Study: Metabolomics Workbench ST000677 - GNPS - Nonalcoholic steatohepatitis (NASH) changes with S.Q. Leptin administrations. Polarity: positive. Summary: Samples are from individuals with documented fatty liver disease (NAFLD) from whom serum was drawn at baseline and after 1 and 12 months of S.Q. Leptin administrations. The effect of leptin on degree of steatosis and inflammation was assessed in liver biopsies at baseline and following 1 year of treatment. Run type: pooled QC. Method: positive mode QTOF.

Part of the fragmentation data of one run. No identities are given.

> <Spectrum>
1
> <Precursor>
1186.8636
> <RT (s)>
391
m/e & abundance (%) \\
184.072 & 12 \\
623.512 & 9 \\
748.514 & 6 \\
758.571 & 32 \\
759.569 & 11 \\
780.554 & 38 \\
781.559 & 16 \\
782.563 & 6 \\
783.587 & 6 \\
784.580 & 80 \\
785.563 & 10 \\
785.600 & 25 \\
804.538 & 10 \\
805.538 & 12 \\
806.567 & 100 \\
807.572 & 49 \\
808.564 & 24 \\
808.613 & 14 \\
809.590 & 11 \\
830.562 & 40 \\
830.606 & 6 \\
831.575 & 22 \\

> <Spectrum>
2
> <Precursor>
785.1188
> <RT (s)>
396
m/e & abundance (%) \\
125.000 & 6 \\
184.073 & 100 \\
185.076 & 6 \\

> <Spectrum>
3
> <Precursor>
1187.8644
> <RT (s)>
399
m/e & abundance (%) \\
184.075 & 4 \\
748.521 & 3 \\
758.599 & 2 \\
759.574 & 3 \\
766.586 & 2 \\
772.594 & 3 \\
773.564 & 3 \\
784.583 & 32 \\
785.577 & 15 \\
806.566 & 42 \\
807.560 & 17 \\
807.591 & 4 \\
808.571 & 5 \\
809.590 & 2 \\
810.601 & 3 \\
811.607 & 2 \\
818.573 & 2 \\
819.569 & 2 \\
832.581 & 5 \\
833.552 & 5 \\
1187.852 & 100 \\

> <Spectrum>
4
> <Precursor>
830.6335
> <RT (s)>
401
m/e & abundance (%) \\
184.073 & 13 \\
647.500 & 16 \\
771.494 & 22 \\
772.585 & 100 \\

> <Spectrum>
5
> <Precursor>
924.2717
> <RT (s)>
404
m/e & abundance (%) \\
221.083 & 1 \\
223.063 & 3 \\
266.996 & 3 \\
281.051 & 7 \\
297.081 & 2 \\
341.017 & 10 \\
355.069 & 31 \\
371.100 & 31 \\
429.088 & 26 \\
445.119 & 19 \\
503.105 & 5 \\
519.138 & 4 \\
651.143 & 2 \\
889.231 & 19 \\
924.269 & 100 \\

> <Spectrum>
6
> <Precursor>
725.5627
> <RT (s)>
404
m/e & abundance (%) \\
203.179 & 4 \\
266.282 & 4 \\
361.274 & 71 \\
362.277 & 100 \\
364.262 & 52 \\
365.265 & 40 \\
484.282 & 6 \\
485.287 & 8 \\
583.507 & 4 \\
584.512 & 52 \\
707.520 & 7 \\

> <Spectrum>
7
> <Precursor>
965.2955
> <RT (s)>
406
m/e & abundance (%) \\
59.064 & 4 \\
184.073 & 7 \\
761.552 & 20 \\
965.296 & 100 \\

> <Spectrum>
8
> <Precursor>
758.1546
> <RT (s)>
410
m/e & abundance (%) \\
184.073 & 100 \\

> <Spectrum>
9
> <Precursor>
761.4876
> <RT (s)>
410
m/e & abundance (%) \\
124.999 & 9 \\
184.072 & 100 \\
185.075 & 38 \\
759.163 & 16 \\

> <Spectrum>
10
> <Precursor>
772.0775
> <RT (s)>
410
m/e & abundance (%) \\
184.073 & 100 \\
185.076 & 11 \\
599.502 & 6 \\
723.495 & 10 \\
724.504 & 6 \\
760.579 & 73 \\
761.585 & 62 \\
772.075 & 16 \\

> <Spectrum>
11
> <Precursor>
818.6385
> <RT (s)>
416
m/e & abundance (%) \\
184.073 & 100 \\
677.548 & 14 \\
760.583 & 83 \\
810.597 & 49 \\

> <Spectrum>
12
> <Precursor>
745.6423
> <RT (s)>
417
m/e & abundance (%) \\
184.073 & 100 \\
603.535 & 6 \\
604.537 & 70 \\
